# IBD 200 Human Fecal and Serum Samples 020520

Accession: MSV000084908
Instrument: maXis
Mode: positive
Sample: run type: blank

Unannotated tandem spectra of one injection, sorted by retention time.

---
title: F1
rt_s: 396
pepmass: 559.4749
mzs: [111.120,137.011,153.006,184.075,205.111,223.120,239.114,277.216,279.230,289.205,291.231,303.231,305.248,306.250,307.219,307.262,311.216,319.226,320.232,321.245,335.193,355.218,363.172,478.326,506.364,556.398,557.331,557.411]
intensities: [57,62,80,138,72,136,107,574,98,72,67,121,999,170,75,195,58,257,89,78,57,67,72,72,136,66,205,116]

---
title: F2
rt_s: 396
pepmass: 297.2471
mzs: [67.055,69.071,79.055,81.034,81.071,83.050,83.088,91.055,93.071,95.051,95.087,96.054,97.068,99.045,105.071,107.086,109.102,119.086,121.067,121.102,137.099,147.119,221.191]
intensities: [39,49,81,64,91,33,35,30,102,999,134,82,25,44,25,49,75,20,26,52,30,41,62]

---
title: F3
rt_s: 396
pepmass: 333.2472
mzs: [69.046,96.997,100.937,114.953,120.996,121.015,122.013,123.011,132.965,137.009,138.009,139.008,150.976,153.006,155.006,155.021,160.936,161.109,165.053,167.044,171.016,172.016,179.070,179.119,208.959,239.132,314.208,331.216]
intensities: [511,88,72,238,180,999,663,829,88,682,274,106,92,403,106,118,88,91,120,87,127,163,315,131,99,89,91,86]

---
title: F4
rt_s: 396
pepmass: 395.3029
mzs: [69.046,95.086,106.010,114.038,131.000,145.041,149.049,156.988,184.076,197.140,198.011,239.133,249.164,267.167,280.237,314.180,327.223,345.164,363.276,379.320,383.181,393.213,393.272,393.326]
intensities: [487,302,273,445,273,256,248,239,269,243,273,243,239,373,243,260,302,256,239,999,248,323,269,290]

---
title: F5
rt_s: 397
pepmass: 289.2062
mzs: [75.027,104.984,105.982,118.999,120.000,121.015,122.016,122.995,123.012,137.010,138.010,138.988,139.007,153.005,154.006,155.021,156.021,157.000,171.016,172.016,173.014]
intensities: [69,167,29,395,52,999,131,135,58,736,96,75,44,309,31,130,26,42,177,22,22]

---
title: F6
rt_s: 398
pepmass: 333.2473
mzs: [69.046,82.054,85.102,95.087,105.990,114.955,118.999,120.994,121.016,122.015,123.011,132.964,137.010,138.010,139.008,153.005,154.005,155.003,157.016,165.053,167.041,168.982,170.115,171.015,171.034,173.010,189.041,190.950]
intensities: [110,69,59,88,54,153,95,80,999,370,449,90,447,191,204,102,173,208,77,70,60,54,73,121,71,58,72,56]

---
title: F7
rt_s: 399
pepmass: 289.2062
mzs: [75.027,104.983,105.984,106.981,118.999,120.000,121.015,122.014,122.995,123.010,137.010,138.009,138.988,139.006,139.024,153.005,154.005,155.001,155.020,157.000,171.016,172.017,173.014]
intensities: [127,190,22,25,384,37,999,144,100,72,792,76,83,51,28,312,25,25,98,35,138,30,23]

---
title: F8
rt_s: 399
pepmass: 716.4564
mzs: [86.099,89.061,102.067,124.083,133.088,177.111,184.075,185.075,221.139,307.214,319.223,367.266,368.267,369.274,374.265,419.312,421.238,421.289,455.343,478.326,506.364,533.373,657.372,658.381,713.404,713.449,714.434,716.446]
intensities: [28,82,46,27,103,29,999,30,29,44,54,129,78,51,29,28,85,34,42,32,52,43,104,52,26,30,34,108]

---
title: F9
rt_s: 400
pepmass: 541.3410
mzs: [95.085,99.064,104.108,121.013,137.010,184.074,189.133,205.109,221.102,223.122,239.118,289.203,305.251,307.218,319.222,433.301,478.330,487.283,506.366,523.326,523.488,524.492,525.422,538.417,538.817,539.320,539.500,541.336]
intensities: [25,25,27,84,96,65,21,80,34,25,28,57,76,50,32,22,20,30,73,65,27,25,44,34,25,764,47,999]

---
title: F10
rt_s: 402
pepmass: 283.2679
mzs: [67.055,69.070,71.050,71.086,77.040,79.055,81.071,82.074,83.050,83.086,85.029,85.100,91.055,93.072,94.076,95.087,96.090,97.065,97.102,105.070,107.087,109.065,109.103,111.082,121.102,123.119,135.117,149.136]
intensities: [437,323,109,93,75,497,967,71,132,172,532,81,461,412,138,999,149,193,79,97,280,98,436,64,122,132,164,60]

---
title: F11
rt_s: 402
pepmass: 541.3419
mzs: [86.098,104.109,121.014,124.999,137.008,154.006,184.075,205.108,209.082,221.105,223.119,237.108,239.117,305.250,307.212,319.220,487.287,506.358,523.332,523.410,524.336,525.329,538.322,538.409,539.322,539.409,539.490,541.335]
intensities: [20,34,70,34,59,26,27,65,24,34,58,20,24,69,25,40,41,62,63,40,23,30,23,26,709,25,24,999]

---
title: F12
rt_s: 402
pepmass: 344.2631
mzs: [75.025,77.007,81.071,95.089,97.104,101.039,114.954,116.967,117.074,121.014,127.095,131.037,132.963,137.008,140.041,147.093,160.943,162.032,162.058,162.114,174.958,176.935,177.101,179.121,249.216,259.052,315.226,339.221]
intensities: [104,999,131,103,78,87,81,129,79,366,72,94,72,245,83,85,153,71,95,90,95,121,79,107,72,133,92,130]

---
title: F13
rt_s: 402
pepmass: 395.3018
mzs: [61.012,81.069,84.960,98.985,99.046,105.072,109.103,121.103,123.084,125.002,139.008,149.042,176.957,184.074,199.041,206.119,237.156,269.186,275.048,327.225,335.167,339.219,349.269,357.196,365.170,379.316,393.297,393.391]
intensities: [558,471,601,507,507,645,999,442,804,652,862,666,442,847,434,464,558,637,464,898,500,702,521,529,536,746,652,464]

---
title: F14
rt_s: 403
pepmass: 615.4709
mzs: [121.014,137.010,179.004,184.075,194.997,205.109,221.103,223.120,239.115,289.203,290.206,305.247,306.251,307.214,307.262,308.216,308.269,309.210,317.210,319.227,320.230,321.241,331.226,333.242,333.279,335.221,433.301,506.362]
intensities: [108,112,63,126,75,317,108,195,133,412,129,306,92,735,144,286,80,86,107,999,211,193,66,85,62,74,133,73]

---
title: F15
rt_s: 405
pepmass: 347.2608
mzs: [67.056,75.027,77.007,79.001,95.088,109.102,114.954,116.969,121.015,123.014,124.115,132.963,137.009,138.011,146.007,150.977,153.004,155.000,162.122,170.119,171.015,171.125,188.053,205.110,223.121,299.077,327.272,347.265]
intensities: [62,53,317,66,97,76,79,70,999,57,51,92,530,54,82,60,308,77,84,62,107,72,70,195,105,52,59,146]

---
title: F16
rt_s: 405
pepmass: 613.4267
mzs: [121.015,137.010,179.002,184.075,194.998,205.110,221.105,223.120,239.114,281.105,289.204,290.206,305.248,306.251,307.215,307.264,308.216,309.213,317.213,319.227,320.240,321.244,329.197,333.245,333.277,433.299,434.300,506.359]
intensities: [192,126,119,298,104,277,188,273,157,64,652,217,701,184,999,182,270,94,79,530,79,85,156,94,90,101,77,75]

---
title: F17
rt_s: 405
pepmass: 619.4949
mzs: [86.098,125.003,179.001,184.075,185.078,305.245,306.248,319.225,320.229,321.243,322.248,326.187,326.689,335.223,335.258,337.210,337.237,355.219,393.974,413.977,415.976,455.990,475.995,477.991,478.332,540.008,541.008,558.018]
intensities: [33,33,52,999,49,100,39,183,66,186,37,31,44,70,34,31,43,36,49,34,34,52,56,115,30,332,36,74]

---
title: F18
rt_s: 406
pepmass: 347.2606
mzs: [77.006,95.017,111.063,114.951,116.969,119.000,121.015,122.015,123.012,132.964,134.983,137.011,138.992,153.005,154.005,155.019,160.943,170.116,171.016,174.957,176.940,179.121,181.115,205.108,223.112,239.114,286.103,347.259]
intensities: [362,143,75,117,80,109,999,89,58,112,113,788,67,366,85,98,62,61,218,101,72,79,55,114,61,71,53,161]

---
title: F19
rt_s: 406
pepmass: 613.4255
mzs: [121.015,137.010,179.003,184.074,195.002,205.110,206.112,221.104,223.120,224.121,239.115,289.203,290.205,305.248,306.250,307.214,307.262,308.218,309.211,319.227,321.243,329.201,331.221,333.241,333.279,433.301,434.303,506.358]
intensities: [180,138,91,175,85,365,68,105,289,77,168,624,163,802,181,999,229,252,80,418,71,98,108,82,101,128,74,86]

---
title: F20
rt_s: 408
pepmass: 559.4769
mzs: [121.015,137.008,153.006,184.076,205.113,223.123,225.118,263.155,277.216,278.219,289.203,291.229,303.242,305.247,306.250,307.219,307.262,314.210,319.225,321.243,355.215,363.175,478.331,506.359,556.388,557.328,557.380,559.478]
intensities: [113,87,85,172,83,51,84,84,431,102,98,45,110,999,207,125,282,65,49,61,48,45,109,82,56,132,118,45]

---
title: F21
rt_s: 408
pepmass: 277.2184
mzs: [67.055,79.056,81.035,81.070,85.030,93.070,95.049,105.070,107.085,123.044,124.056,125.062,137.062,149.026,149.093,150.027,180.059]
intensities: [172,421,219,314,999,219,391,276,400,199,907,430,614,705,169,279,169]

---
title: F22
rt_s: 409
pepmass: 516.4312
mzs: [83.086,121.015,122.014,137.010,138.011,139.007,153.004,154.007,155.019,171.019,175.062,184.074,189.078,203.093,221.103,223.120,239.114,240.116,241.108,245.078,307.212,359.284,478.325,481.315,481.385,499.400,506.367,516.430]
intensities: [71,158,68,999,119,170,634,71,97,281,75,81,72,185,517,159,441,151,84,100,114,115,89,73,91,163,261,140]

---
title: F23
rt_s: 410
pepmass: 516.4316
mzs: [86.098,121.015,137.010,138.012,139.006,153.005,155.002,155.018,171.016,173.012,203.093,205.109,221.104,222.101,223.119,239.115,291.235,301.166,350.280,478.342,497.382,499.400,500.402,506.362,507.367,513.317,514.356,514.409]
intensities: [75,212,999,68,188,400,75,200,308,133,100,195,465,103,101,536,93,73,76,79,68,193,68,198,90,83,104,93]

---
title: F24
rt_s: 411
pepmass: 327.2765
mzs: [61.011,75.026,77.006,78.006,81.071,95.017,95.087,97.048,99.027,99.063,101.045,103.023,104.984,111.064,113.079,114.954,116.970,117.039,118.999,121.015,122.015,122.994,137.010,153.005,155.022,160.942,171.015,327.275]
intensities: [70,44,971,50,37,160,69,37,49,52,96,37,49,43,32,34,32,75,128,999,57,58,548,159,119,33,137,36]

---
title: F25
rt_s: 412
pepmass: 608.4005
mzs: [86.097,121.015,125.002,184.075,185.079,205.109,223.122,289.202,302.235,305.247,306.249,307.214,307.263,314.212,317.208,319.229,321.241,322.245,323.220,323.254,324.230,327.272,329.194,337.210,355.213,478.327,506.365,608.393]
intensities: [37,22,21,999,60,34,35,45,31,291,49,142,70,32,24,21,232,54,29,30,21,44,26,25,25,24,26,51]

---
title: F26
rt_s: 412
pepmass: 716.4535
mzs: [101.061,102.068,117.092,124.081,133.088,175.137,177.115,184.076,185.079,367.265,368.268,369.267,374.275,401.234,417.269,419.319,431.274,435.309,478.334,506.361,507.370,533.383,534.382,655.357,657.330,657.380,658.369,716.444]
intensities: [27,46,65,27,67,30,88,999,69,152,98,33,42,27,33,38,38,29,30,43,27,85,27,47,32,103,34,94]

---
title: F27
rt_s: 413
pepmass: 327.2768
mzs: [61.011,75.028,77.006,78.006,79.003,81.070,91.022,95.017,95.086,97.049,99.063,101.044,104.984,111.062,114.954,117.040,118.999,121.015,122.015,122.994,131.053,132.965,137.010,153.005,155.020,171.015,174.959,327.273]
intensities: [38,50,999,44,39,49,46,236,79,56,34,46,64,49,51,50,213,907,51,77,33,47,504,318,111,122,31,37]

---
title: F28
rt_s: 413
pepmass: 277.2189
mzs: [81.034,85.029,95.051,95.086,97.067,105.071,107.086,110.037,114.898,116.969,124.053,125.059,133.023,137.058,193.121,237.115]
intensities: [220,289,373,129,146,277,252,283,140,154,999,281,129,425,135,240]

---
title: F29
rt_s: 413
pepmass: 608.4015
mzs: [86.098,184.075,185.079,205.111,223.121,289.204,303.240,305.248,306.251,307.214,307.263,314.213,321.242,322.244,323.222,323.250,326.188,327.274,329.194,355.214,506.361,507.362,605.426,606.379]
intensities: [39,999,49,23,37,38,25,273,47,82,72,23,159,43,26,36,22,46,33,22,24,22,37,33]

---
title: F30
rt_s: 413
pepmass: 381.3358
mzs: [77.007,99.083,109.100,111.038,113.017,122.096,127.033,129.050,132.965,138.008,139.076,142.051,179.007,184.073,221.100,267.159,285.175,338.240,338.736,339.234,347.284,347.738,348.297,363.322,364.323,365.247,365.303,381.332]
intensities: [69,65,75,517,166,67,212,276,78,70,81,75,64,72,77,73,69,70,182,75,78,66,108,147,82,64,66,999]

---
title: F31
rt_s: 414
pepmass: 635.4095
mzs: [133.088,184.075,185.079,305.248,307.213,307.263,321.242,326.189,329.197,330.199,331.195,337.233,349.273,352.696,367.266,633.399,635.406]
intensities: [25,999,40,48,21,29,41,31,152,35,21,33,34,22,30,26,56]

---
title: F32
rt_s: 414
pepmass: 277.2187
mzs: [67.056,79.052,81.035,81.070,83.051,85.030,104.993,109.068,124.053,125.062,137.061,138.065,149.026,151.074,165.089,201.045,237.116]
intensities: [90,113,122,133,169,375,90,91,999,430,659,82,119,84,89,111,83]

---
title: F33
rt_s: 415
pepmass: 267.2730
mzs: [65.038,67.055,69.071,71.050,71.086,79.056,81.071,82.075,83.087,84.095,91.054,93.071,95.087,96.091,97.102,100.975,105.046,107.088,109.102,110.105,114.954,116.969,121.106,123.118,125.059,134.978,197.068,265.217]
intensities: [26,413,201,128,39,215,999,101,346,38,47,117,871,92,113,112,65,70,333,44,42,74,31,135,44,29,28,91]

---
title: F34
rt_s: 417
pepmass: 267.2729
mzs: [65.039,66.050,67.055,69.071,71.051,79.055,81.071,82.074,83.087,85.065,93.071,95.087,96.090,97.103,100.974,109.102,110.107,116.968,123.118,124.121,130.985,134.982,183.058,194.133,212.149,225.104,239.115,265.221]
intensities: [83,37,545,272,79,189,823,67,198,59,189,999,174,114,125,589,71,59,171,33,47,53,34,43,48,33,30,43]

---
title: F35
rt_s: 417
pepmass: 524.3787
mzs: [86.098,104.108,125.001,184.075,185.079,258.112,341.308,506.363,524.372]
intensities: [59,328,63,999,62,31,43,48,137]

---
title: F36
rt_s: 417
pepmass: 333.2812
mzs: [82.055,95.085,99.062,104.983,114.953,118.998,119.998,121.014,122.015,123.011,124.993,132.964,137.010,138.009,139.006,153.005,154.006,155.002,158.017,158.053,161.111,165.055,170.118,171.016,172.014,173.011,175.030,210.978]
intensities: [71,54,65,70,66,119,59,999,519,620,53,104,579,296,197,245,137,215,52,55,82,71,103,140,131,87,54,87]

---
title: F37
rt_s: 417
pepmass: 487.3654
mzs: [81.069,95.086,97.102,109.102,118.999,121.015,134.993,137.010,138.012,139.006,140.071,153.005,171.016,201.040,210.131,221.105,222.104,239.116,241.111,311.234,326.187,345.155,345.225,363.172,467.336,469.346,485.323,485.352]
intensities: [105,164,119,149,166,154,153,999,203,198,164,423,182,121,103,354,164,209,133,106,153,180,116,253,138,121,141,164]

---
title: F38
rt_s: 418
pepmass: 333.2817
mzs: [69.045,75.026,82.053,96.998,104.984,114.953,116.972,119.000,120.000,121.015,122.015,123.011,132.965,137.010,138.010,139.008,153.004,154.004,155.002,155.017,157.021,160.940,171.017,172.016,174.956,178.954,179.119,245.045]
intensities: [48,48,59,44,83,66,77,175,83,999,333,350,66,566,311,241,226,179,130,102,42,66,126,107,87,41,41,41]

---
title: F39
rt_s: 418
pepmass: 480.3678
mzs: [137.010,140.071,245.132,306.215,307.216,312.244,314.214,314.263,314.715,315.220,315.727,316.218,323.218,323.263,323.719,324.224,324.724,325.225,326.187,326.687,327.186,327.690,338.232,341.245,341.305,477.329,478.304,478.345]
intensities: [111,105,101,445,116,91,999,91,555,473,206,157,779,156,130,294,192,109,580,396,246,111,108,173,99,159,100,265]

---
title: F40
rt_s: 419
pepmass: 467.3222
mzs: [184.073,263.145,294.239,300.199,301.198,302.216,302.240,302.740,303.240,304.244,306.216,307.205,309.205,310.208,311.217,311.726,314.214,314.715,315.219,322.217,323.218,323.719,324.221,326.187,326.689,355.214,381.179,465.350]
intensities: [235,274,210,237,217,406,630,210,446,366,307,200,268,190,540,238,999,819,457,198,672,378,312,679,353,196,194,323]

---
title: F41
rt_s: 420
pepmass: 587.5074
mzs: [303.233,305.247,306.251,307.262]
intensities: [34,999,194,138]

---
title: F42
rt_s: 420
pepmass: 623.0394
mzs: [86.097,121.015,125.001,184.075,185.078,319.228,321.245,393.972,413.980,415.973,455.987,475.993,477.991,506.362,540.008,541.011,558.021,623.033]
intensities: [30,25,25,999,61,35,43,39,28,27,22,48,59,26,192,33,61,236]

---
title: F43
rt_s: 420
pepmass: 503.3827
mzs: [137.011,171.012,213.045,221.105,239.115,269.148,289.207,307.217,321.229,329.216,333.204,338.233,338.735,339.233,339.733,340.227,347.238,347.739,348.238,357.247,465.325,478.332,483.333,485.348,500.373,501.283,501.327,501.395]
intensities: [132,67,88,73,137,104,85,86,70,74,66,999,447,298,101,72,564,306,82,72,77,93,164,125,114,90,251,226]

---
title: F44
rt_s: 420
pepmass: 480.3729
mzs: [111.118,195.100,289.192,306.218,314.213,314.258,314.716,315.217,315.724,316.224,323.218,323.718,324.223,324.731,325.234,326.188,326.689,327.185,337.200,338.232,341.241,345.164,464.356,477.319,477.348,477.387,478.329,478.393]
intensities: [119,99,114,396,999,105,553,463,269,107,605,290,480,175,105,738,205,354,111,185,113,102,100,249,195,121,254,114]

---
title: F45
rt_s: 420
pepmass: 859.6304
mzs: [104.108,133.087,184.075,185.079,367.262,487.302,511.363,512.365,513.381,514.377,515.280,515.337,546.357,601.393,605.481,798.528,799.502,856.574,857.602]
intensities: [24,30,999,79,45,25,58,43,61,25,21,21,32,22,21,24,32,54,83]

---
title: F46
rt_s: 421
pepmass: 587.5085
mzs: [303.234,305.247,306.251,307.262]
intensities: [30,999,180,108]

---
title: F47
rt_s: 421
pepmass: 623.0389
mzs: [121.015,137.010,184.075,185.079,319.226,321.242,393.969,413.980,415.975,455.988,475.995,477.992,506.360,540.009,541.011,558.018,623.034]
intensities: [32,21,999,69,49,56,37,30,30,34,44,72,23,216,35,65,356]

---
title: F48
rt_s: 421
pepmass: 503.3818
mzs: [121.013,137.009,153.002,221.103,223.125,231.056,239.117,269.150,270.154,321.229,323.244,325.232,329.226,338.232,338.734,339.233,339.725,341.241,347.238,347.737,348.240,471.367,483.335,485.333,500.318,500.371,501.254,501.348]
intensities: [68,157,88,209,109,97,98,265,102,127,72,69,103,999,455,487,82,73,927,321,232,78,103,84,169,116,84,312]

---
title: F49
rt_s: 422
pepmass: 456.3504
mzs: [121.014,137.011,153.004,184.075,188.125,205.108,289.228,290.240,294.241,302.239,302.743,303.244,311.241,311.748,314.213,314.716,315.220,315.718,323.216,323.720,324.225,326.189,326.686,327.187,337.212,439.311,453.289,454.291]
intensities: [564,228,320,182,357,278,168,210,151,720,320,452,261,174,999,466,362,208,289,178,209,483,162,175,164,199,201,411]

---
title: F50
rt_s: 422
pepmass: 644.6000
mzs: [86.098,121.014,137.010,153.006,171.014,184.075,305.245,314.212,315.218,319.228,323.218,324.227,326.188,326.689,345.159,347.259,349.274,355.218,363.252,367.265,373.299,391.307,392.314,461.325,506.359,601.491,641.423,642.444]
intensities: [119,690,325,239,135,999,263,205,131,296,145,144,237,159,116,262,245,147,185,204,212,432,136,192,186,117,116,132]

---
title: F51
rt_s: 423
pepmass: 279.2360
mzs: [67.055,69.071,71.050,79.055,81.070,83.051,83.086,85.030,91.056,93.070,95.085,107.087,109.067,109.101,110.039,111.045,121.102,124.053,125.061,137.061,139.078,149.129,279.234]
intensities: [198,85,64,135,132,122,44,735,79,137,138,51,66,48,63,120,99,359,149,192,60,43,999]
